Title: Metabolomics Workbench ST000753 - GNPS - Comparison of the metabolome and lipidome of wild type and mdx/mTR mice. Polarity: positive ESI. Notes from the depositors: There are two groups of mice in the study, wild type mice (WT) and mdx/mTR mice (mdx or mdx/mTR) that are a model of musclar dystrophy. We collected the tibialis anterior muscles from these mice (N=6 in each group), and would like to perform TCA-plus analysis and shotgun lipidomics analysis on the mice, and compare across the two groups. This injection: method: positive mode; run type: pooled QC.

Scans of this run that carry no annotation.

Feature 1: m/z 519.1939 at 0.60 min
437.193 = 100%
519.194 = 16%

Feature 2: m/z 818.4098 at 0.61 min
119.085 = 10%
281.138 = 6%
387.180 = 28%
404.207 = 17%
415.212 = 100%
432.238 = 56%
818.413 = 33%

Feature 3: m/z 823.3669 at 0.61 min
409.162 = 23%
437.194 = 100%
823.368 = 37%

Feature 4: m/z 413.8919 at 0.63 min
88.113 = 85%
119.085 = 100%
135.080 = 24%
259.201 = 20%
397.052 = 42%

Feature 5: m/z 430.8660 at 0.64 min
119.085 = 12%
133.065 = 63%
135.076 = 8%
135.084 = 5%
279.115 = 8%
279.132 = 12%
280.118 = 5%
281.137 = 6%
297.136 = 65%
413.185 = 5%
414.174 = 4%
414.188 = 4%
415.209 = 100%

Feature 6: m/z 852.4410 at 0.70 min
437.194 = 100%
438.198 = 98%

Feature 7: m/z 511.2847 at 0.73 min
96.924 = 3%
97.077 = 58%
143.154 = 3%
325.219 = 3%
332.138 = 8%
388.195 = 6%
395.107 = 3%
396.108 = 7%
416.224 = 4%
434.150 = 4%
434.167 = 4%
437.194 = 15%
451.163 = 9%
452.167 = 29%
453.169 = 61%
476.224 = 3%
494.216 = 45%
511.281 = 100%

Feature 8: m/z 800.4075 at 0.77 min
119.085 = 9%
281.138 = 5%
313.118 = 7%
369.183 = 35%
386.208 = 19%
415.211 = 100%
432.237 = 40%
800.412 = 40%

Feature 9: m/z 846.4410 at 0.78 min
119.086 = 10%
135.081 = 3%
281.138 = 9%
415.211 = 100%
432.238 = 35%
846.442 = 16%

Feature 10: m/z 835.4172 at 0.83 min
421.220 = 100%
437.193 = 22%
835.422 = 65%

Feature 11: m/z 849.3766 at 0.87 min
415.211 = 7%
416.216 = 12%
417.219 = 11%
418.221 = 6%
434.245 = 4%
435.174 = 100%
437.192 = 84%
453.169 = 7%
849.382 = 67%

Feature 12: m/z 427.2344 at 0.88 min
59.063 = 21%
119.087 = 2%
133.067 = 1%
284.187 = 1%
307.178 = 1%
409.321 = 1%
410.259 = 1%
410.323 = 6%
427.236 = 100%

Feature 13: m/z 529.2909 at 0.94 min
59.062 = 8%
115.083 = 3%
132.142 = 3%
230.255 = 6%
231.245 = 3%
328.198 = 5%
365.145 = 3%
372.226 = 5%
409.178 = 12%
469.185 = 3%
473.146 = 100%
512.391 = 3%
529.298 = 87%

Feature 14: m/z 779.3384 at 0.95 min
365.135 = 71%
437.193 = 100%
779.344 = 36%

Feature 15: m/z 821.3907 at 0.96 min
407.184 = 97%
437.193 = 100%
453.165 = 8%
479.240 = 24%
821.391 = 69%

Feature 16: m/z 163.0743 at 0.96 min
77.040 = 48%
105.034 = 100%
163.075 = 99%

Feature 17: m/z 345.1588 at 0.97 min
105.034 = 40%
106.038 = 24%
145.097 = 15%
163.076 = 89%
164.078 = 100%
165.080 = 67%
197.147 = 14%
209.130 = 12%
233.035 = 12%
262.982 = 31%
285.159 = 30%
296.228 = 49%
310.245 = 13%
327.220 = 12%
328.078 = 71%
328.093 = 56%
328.246 = 44%
345.156 = 85%

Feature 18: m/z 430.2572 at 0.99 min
88.114 = 94%
115.076 = 6%
133.065 = 8%
251.133 = 3%
279.124 = 7%
331.223 = 3%
381.263 = 3%
413.201 = 11%
413.227 = 11%
430.257 = 100%

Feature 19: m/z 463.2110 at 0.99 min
59.063 = 12%
202.970 = 1%
293.191 = 2%
359.201 = 1%
365.136 = 6%
381.114 = 15%
418.863 = 1%
422.169 = 6%
428.322 = 2%
431.256 = 1%
433.183 = 1%
445.285 = 1%
463.214 = 100%

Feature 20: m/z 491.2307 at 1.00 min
59.062 = 14%
119.082 = 1%
283.082 = 1%
286.246 = 1%
377.338 = 1%
432.221 = 2%
456.336 = 3%
491.233 = 100%

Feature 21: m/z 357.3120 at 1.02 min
59.063 = 79%
81.070 = 3%
113.067 = 2%
119.084 = 4%
128.950 = 3%
256.121 = 5%
256.932 = 2%
284.111 = 14%
339.209 = 4%
339.246 = 11%
340.158 = 6%
340.177 = 29%
340.215 = 8%
340.252 = 4%
340.279 = 6%
340.363 = 4%
341.089 = 3%
357.311 = 100%

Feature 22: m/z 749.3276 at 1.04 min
335.124 = 16%
437.192 = 100%
749.326 = 23%

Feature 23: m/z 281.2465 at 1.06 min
57.073 = 4%
121.028 = 5%
133.066 = 3%
135.076 = 3%
137.135 = 3%
149.023 = 56%
150.027 = 76%
151.028 = 100%
205.086 = 7%
206.090 = 10%
207.091 = 25%
263.237 = 12%
281.247 = 26%

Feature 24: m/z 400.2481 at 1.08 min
88.113 = 79%
119.085 = 4%
133.064 = 11%
187.112 = 8%
199.071 = 4%
200.078 = 2%
233.117 = 11%
299.157 = 5%
300.167 = 9%
333.239 = 3%
337.181 = 4%
351.253 = 5%
365.300 = 3%
383.180 = 6%
400.250 = 100%

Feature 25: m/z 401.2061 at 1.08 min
59.063 = 35%
88.113 = 100%
89.117 = 24%
133.060 = 6%
134.068 = 7%
187.112 = 6%
188.109 = 17%
233.122 = 5%
234.121 = 11%
301.173 = 7%
335.134 = 5%
338.178 = 5%
341.084 = 14%
341.187 = 7%
343.220 = 9%
366.312 = 5%
384.187 = 14%
401.210 = 60%

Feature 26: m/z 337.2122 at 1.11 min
59.063 = 59%
119.083 = 2%
133.063 = 6%
159.110 = 2%
159.119 = 2%
187.111 = 6%
279.090 = 4%
319.265 = 2%
337.217 = 100%

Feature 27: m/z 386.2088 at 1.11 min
74.097 = 8%
88.114 = 8%
119.087 = 11%
133.064 = 5%
157.104 = 6%
159.079 = 18%
173.132 = 20%
201.127 = 12%
215.143 = 30%
219.138 = 32%
313.120 = 100%
333.274 = 7%
333.290 = 11%
351.288 = 8%
369.194 = 61%
369.293 = 5%
369.306 = 5%
386.211 = 75%

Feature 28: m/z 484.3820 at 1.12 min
85.105 = 1%
86.074 = 1%
88.114 = 9%
89.061 = 3%
133.084 = 6%
177.105 = 1%
177.112 = 2%
185.193 = 1%
221.135 = 1%
229.218 = 3%
273.243 = 1%
283.170 = 1%
327.203 = 16%
431.331 = 2%
449.342 = 4%
467.359 = 34%
482.829 = 2%
484.383 = 100%

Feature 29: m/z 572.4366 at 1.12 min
89.063 = 2%
125.002 = 1%
133.084 = 3%
177.112 = 2%
184.071 = 4%
185.079 = 4%
186.081 = 4%
187.078 = 2%
221.138 = 1%
229.216 = 1%
274.274 = 5%
302.130 = 1%
415.257 = 4%
425.335 = 2%
471.116 = 1%
513.181 = 1%
555.406 = 13%
572.433 = 100%

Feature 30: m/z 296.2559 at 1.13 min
121.030 = 3%
149.023 = 100%
205.084 = 20%
279.160 = 26%
296.257 = 19%

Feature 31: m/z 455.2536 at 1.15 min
59.062 = 45%
395.168 = 1%
420.305 = 1%
455.255 = 100%

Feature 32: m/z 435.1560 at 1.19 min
59.062 = 2%
96.088 = 1%
118.092 = 1%
119.080 = 1%
120.087 = 1%
183.059 = 1%
219.212 = 1%
228.999 = 2%
241.248 = 1%
353.244 = 1%
375.142 = 1%
377.135 = 2%
418.217 = 6%
418.336 = 2%
435.156 = 100%

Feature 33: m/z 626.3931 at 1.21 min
184.072 = 30%
550.328 = 4%
568.339 = 100%
626.392 = 16%

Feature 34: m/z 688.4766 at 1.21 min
203.008 = 4%
274.275 = 100%
525.181 = 4%
585.192 = 10%
590.316 = 25%
606.295 = 8%
671.314 = 4%
671.510 = 3%

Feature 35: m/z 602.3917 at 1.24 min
184.072 = 27%
544.338 = 100%
602.391 = 20%

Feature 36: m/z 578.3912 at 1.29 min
184.073 = 19%
395.103 = 3%
451.162 = 12%
502.326 = 5%
520.338 = 100%
561.276 = 9%
578.391 = 16%

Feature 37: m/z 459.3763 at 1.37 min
59.065 = 52%
88.107 = 5%
88.115 = 5%
119.086 = 6%
301.136 = 71%
301.148 = 50%
341.178 = 55%
377.181 = 11%
399.074 = 11%
399.140 = 17%
399.208 = 17%
441.199 = 6%
442.225 = 47%
442.322 = 43%
459.377 = 100%

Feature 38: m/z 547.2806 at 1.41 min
59.063 = 12%
119.083 = 3%
133.085 = 2%
165.101 = 2%
184.073 = 38%
185.077 = 9%
292.244 = 3%
383.143 = 2%
403.233 = 2%
404.231 = 9%
408.201 = 2%
413.182 = 2%
427.140 = 1%
529.349 = 3%
529.383 = 3%
530.245 = 2%
530.376 = 14%
547.278 = 100%

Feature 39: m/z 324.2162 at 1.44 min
88.114 = 2%
131.074 = 4%
133.066 = 4%
149.022 = 46%
179.110 = 3%
198.159 = 3%
205.082 = 12%
205.094 = 2%
231.119 = 3%
279.098 = 17%
279.157 = 28%
279.173 = 12%
289.156 = 7%
289.222 = 12%
306.242 = 2%
307.221 = 11%
307.262 = 4%
324.216 = 100%

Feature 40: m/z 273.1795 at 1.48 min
59.063 = 3%
95.090 = 1%
118.087 = 3%
143.069 = 2%
199.134 = 3%
231.135 = 8%
255.171 = 3%
255.219 = 7%
256.226 = 15%
256.247 = 2%
256.259 = 6%
273.180 = 100%

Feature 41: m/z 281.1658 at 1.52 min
122.032 = 5%
123.033 = 3%
149.022 = 46%
150.025 = 70%
151.027 = 100%
206.090 = 6%
207.092 = 19%
281.165 = 27%

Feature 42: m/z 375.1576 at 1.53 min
59.063 = 6%
97.080 = 3%
129.097 = 5%
141.068 = 13%
142.075 = 9%
146.106 = 4%
157.099 = 23%
173.055 = 28%
225.088 = 26%
260.122 = 3%
271.022 = 4%
294.206 = 8%
308.258 = 3%
326.227 = 5%
326.249 = 3%
340.236 = 7%
358.256 = 10%
375.155 = 100%

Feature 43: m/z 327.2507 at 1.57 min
59.064 = 5%
77.040 = 7%
98.985 = 23%
119.084 = 9%
152.067 = 14%
168.055 = 6%
174.993 = 11%
215.027 = 11%
228.094 = 8%
239.198 = 5%
251.000 = 10%
267.162 = 9%
267.173 = 5%
295.221 = 5%
295.230 = 6%
309.277 = 9%
310.220 = 7%
327.253 = 100%

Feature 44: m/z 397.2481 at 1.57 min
59.063 = 45%
71.087 = 2%
119.027 = 2%
119.084 = 2%
133.061 = 2%
133.068 = 9%
135.081 = 10%
135.107 = 2%
161.130 = 3%
207.098 = 5%
249.160 = 5%
263.119 = 9%
277.202 = 6%
296.178 = 9%
361.303 = 6%
365.270 = 9%
379.313 = 20%
397.250 = 100%

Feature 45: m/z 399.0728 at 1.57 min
57.074 = 5%
59.062 = 27%
85.027 = 8%
87.047 = 3%
175.015 = 13%
199.072 = 22%
199.082 = 5%
256.963 = 8%
296.293 = 100%
299.160 = 46%
317.117 = 12%
338.964 = 18%
340.248 = 12%
364.288 = 9%
382.217 = 13%

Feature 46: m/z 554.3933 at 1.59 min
184.073 = 11%
478.328 = 7%
496.340 = 100%
554.392 = 14%

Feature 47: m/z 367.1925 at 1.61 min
59.064 = 1%
88.075 = 1%
88.113 = 21%
89.073 = 1%
89.117 = 6%
149.027 = 1%
191.038 = 1%
231.075 = 1%
279.152 = 1%
289.260 = 1%
322.315 = 2%
335.250 = 2%
349.171 = 1%
349.260 = 1%
349.295 = 2%
349.333 = 1%
350.213 = 1%
367.194 = 100%

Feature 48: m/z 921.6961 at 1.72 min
400.344 = 1%
426.357 = 34%
496.341 = 2%
921.690 = 100%

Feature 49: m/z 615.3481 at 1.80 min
59.063 = 3%
89.061 = 12%
133.086 = 28%
134.089 = 7%
177.113 = 14%
178.115 = 5%
221.139 = 5%
327.200 = 4%
371.230 = 4%
372.232 = 4%
415.252 = 78%
416.256 = 100%
598.460 = 20%
615.346 = 68%

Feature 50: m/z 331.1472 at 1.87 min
91.056 = 3%
149.022 = 3%
150.028 = 5%
205.103 = 6%
220.126 = 57%
223.153 = 4%
235.148 = 100%
313.136 = 10%
313.275 = 3%
314.145 = 9%
331.147 = 21%

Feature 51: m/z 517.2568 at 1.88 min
59.063 = 2%
105.071 = 3%
119.054 = 2%
119.086 = 23%
133.064 = 4%
249.109 = 2%
263.130 = 4%
328.293 = 2%
383.197 = 2%
397.164 = 3%
457.292 = 5%
458.276 = 2%
458.297 = 12%
482.374 = 2%
500.248 = 3%
500.319 = 5%
502.319 = 2%
517.261 = 100%

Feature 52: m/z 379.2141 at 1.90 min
250.087 = 4%
319.194 = 100%

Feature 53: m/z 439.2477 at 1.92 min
107.084 = 3%
119.083 = 4%
133.064 = 3%
135.081 = 8%
159.114 = 5%
207.095 = 4%
207.109 = 3%
240.153 = 3%
263.130 = 10%
267.290 = 12%
285.296 = 6%
305.173 = 6%
319.193 = 94%
337.205 = 4%
365.264 = 3%
379.219 = 23%
421.292 = 11%
439.250 = 100%

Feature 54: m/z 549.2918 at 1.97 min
59.063 = 3%
119.087 = 19%
120.089 = 7%
133.064 = 3%
263.127 = 5%
264.134 = 4%
397.203 = 3%
398.207 = 7%
489.214 = 4%
490.244 = 9%
532.278 = 100%

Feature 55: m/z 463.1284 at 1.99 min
59.062 = 4%
73.049 = 5%
149.047 = 18%
207.030 = 34%
223.064 = 58%
265.025 = 4%
266.996 = 15%
281.053 = 100%
297.087 = 45%
355.054 = 5%
355.072 = 25%
355.091 = 7%
371.100 = 34%
403.226 = 4%
429.083 = 7%
429.105 = 5%
445.113 = 13%
463.129 = 38%

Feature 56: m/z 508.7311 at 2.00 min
88.113 = 73%
104.109 = 56%
184.074 = 46%
322.040 = 13%
367.280 = 22%
378.105 = 22%
379.111 = 66%
435.155 = 24%
453.120 = 24%
491.215 = 100%
492.345 = 25%

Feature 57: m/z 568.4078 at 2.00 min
184.073 = 11%
492.343 = 6%
510.355 = 100%
568.409 = 15%

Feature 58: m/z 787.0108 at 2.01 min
473.263 = 20%
510.358 = 3%
532.337 = 100%
787.011 = 29%

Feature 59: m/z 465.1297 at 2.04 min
208.032 = 27%
209.026 = 23%
223.065 = 21%
225.058 = 35%
235.144 = 8%
267.010 = 9%
281.055 = 15%
283.051 = 100%
283.168 = 15%
298.089 = 12%
299.081 = 65%
301.147 = 18%
301.166 = 9%
373.093 = 39%
373.120 = 14%
392.172 = 17%
448.113 = 50%
448.231 = 46%

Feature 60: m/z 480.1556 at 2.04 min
149.045 = 11%
167.055 = 8%
207.033 = 33%
223.063 = 83%
225.041 = 4%
265.018 = 5%
267.000 = 12%
281.051 = 100%
297.082 = 56%
339.289 = 5%
341.018 = 4%
355.069 = 36%
371.101 = 41%
429.088 = 5%
445.128 = 12%
463.130 = 54%
480.155 = 19%
